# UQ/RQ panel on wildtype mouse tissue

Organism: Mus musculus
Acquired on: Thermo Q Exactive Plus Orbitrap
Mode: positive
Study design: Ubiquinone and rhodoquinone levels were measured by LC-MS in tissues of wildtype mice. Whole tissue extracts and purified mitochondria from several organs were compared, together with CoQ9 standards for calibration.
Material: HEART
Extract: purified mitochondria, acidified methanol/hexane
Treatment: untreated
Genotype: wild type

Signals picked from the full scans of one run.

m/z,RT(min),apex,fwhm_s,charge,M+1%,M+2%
788.546,0.05,8.1e4,2,-,-,-
812.543,0.10,8.4e4,3,-,-,-
788.546,0.11,8.4e4,5,-,-,-
812.518,0.23,9.1e4,2,-,-,-
788.546,0.23,8.4e4,2,-,-,-
812.543,0.27,8.5e4,2,-,-,-
788.546,0.27,8.3e4,5,-,-,-
812.518,0.30,8.4e4,2,-,-,-
812.542,0.36,8.2e4,5,-,-,-
788.546,0.36,8.1e4,3,-,-,-
812.519,0.40,8.4e4,2,-,-,-
671.202,0.42,2.6e5,3,1,29,12
689.211,0.42,1.9e5,5,1,31,-
723.193,0.43,2.9e5,1,1,31,-
769.192,0.43,1.0e5,1,1,32,-
759.156,0.43,1.0e5,2,-,-,-
739.159,0.43,4.7e5,2,1,31,-
729.210,0.43,1.4e5,3,-,-,-
709.199,0.44,4.1e5,3,1,37,-
707.221,0.44,3.6e5,3,1,31,-
753.174,0.44,9.6e4,3,1,35,-
622.169,0.44,1.2e5,3,2,59,-
704.202,0.44,2.6e5,2,2,61,-
864.320,0.44,1.9e5,4,1,40,-
846.309,0.44,1.8e5,4,1,38,-
691.189,0.44,1.1e5,3,1,27,30
613.167,0.44,1.0e5,3,2,63,-
702.268,0.44,1.6e6,3,1,29,-
711.212,0.44,2.3e5,4,2,44,-
719.205,0.44,1.9e5,3,2,64,-
883.265,0.44,1.4e5,3,2,69,-
614.180,0.44,1.3e5,2,2,55,-
695.207,0.44,1.3e5,2,2,53,-
875.269,0.44,1.2e5,2,1,39,-
878.339,0.44,1.2e5,4,1,42,-
629.178,0.44,1.0e5,4,2,49,-
712.201,0.45,3.7e5,3,2,55,-
875.751,0.45,8.9e4,4,-,-,-
621.188,0.45,8.8e4,3,2,56,-
703.703,0.45,8.8e4,3,-,-,-
890.268,0.45,8.0e4,3,2,60,-
721.242,0.45,2.0e5,4,1,27,-
705.197,0.45,1.0e5,3,-,-,-
605.178,0.45,8.3e4,3,2,50,-
685.258,0.47,2.5e5,5,-,-,-
762.602,0.47,4.3e5,4,1,41,9
816.689,0.47,3.3e5,3,-,-,-
734.570,0.47,3.1e5,4,1,48,11
813.697,0.47,1.8e5,3,-,-,-
844.688,0.47,8.9e4,3,1,53,-
886.760,0.47,8.3e4,3,1,59,30
806.570,0.47,2.2e6,4,1,52,23
786.601,0.47,1.5e6,4,1,47,-
788.622,0.47,1.0e6,4,1,43,-
716.283,0.47,8.3e5,3,1,30,7
760.584,0.47,7.5e5,4,1,46,-
782.570,0.47,7.4e5,4,1,49,-
900.742,0.47,6.3e5,3,1,58,21
815.703,0.47,5.7e5,3,-,-,-
758.570,0.47,3.6e5,4,1,44,-
812.629,0.47,3.5e5,4,-,-,-
810.597,0.47,3.3e5,4,1,45,-
832.583,0.47,2.4e5,4,1,52,-
926.757,0.47,2.2e5,3,1,64,-
814.658,0.47,1.7e5,2,-,-,-
834.601,0.47,1.5e5,4,1,45,-
874.734,0.47,1.4e5,3,-,-,-
817.665,0.47,1.4e5,4,-,-,-
699.269,0.47,9.9e4,5,1,29,-
842.676,0.47,8.3e4,3,1,44,-
792.554,0.48,1.1e6,3,1,50,16
928.770,0.48,1.3e5,3,1,51,-
651.534,0.48,8.9e4,4,1,49,30
768.558,0.48,8.5e4,3,1,41,-
684.258,0.48,6.9e5,5,-,-,-
666.246,0.48,5.1e5,5,1,37,9
649.219,0.48,2.4e5,2,1,33,9
730.302,0.48,2.2e5,3,1,27,-
612.182,0.48,9.7e4,3,-,-,-
698.273,0.48,2.0e5,5,-,-,-
828.301,0.48,1.1e5,1,1,46,-
704.138,0.48,1.3e5,1,-,-,-
668.150,0.48,1.1e5,1,-,-,-
726.215,0.48,8.7e4,3,2,45,-
600.231,0.49,5.0e5,1,1,52,21
741.163,0.49,8.5e4,4,1,32,-
735.255,0.49,3.5e5,3,-,-,-
670.137,0.49,8.5e4,1,-,-,-
855.226,0.49,1.5e6,1,-,-,-
779.274,0.49,7.3e5,1,1,33,-
839.256,0.49,7.2e5,1,1,38,-
712.184,0.49,6.0e5,1,-,-,-
633.186,0.49,2.9e5,1,1,31,-
644.249,0.49,2.2e5,0,-,-,-
795.237,0.49,1.3e5,0,1,32,-
828.544,0.49,1.2e5,4,1,50,-
617.220,0.50,8.8e6,1,1,26,10
693.177,0.50,5.8e6,1,1,32,25
603.205,0.50,3.0e6,1,1,25,-
677.204,0.50,2.1e6,1,1,28,18
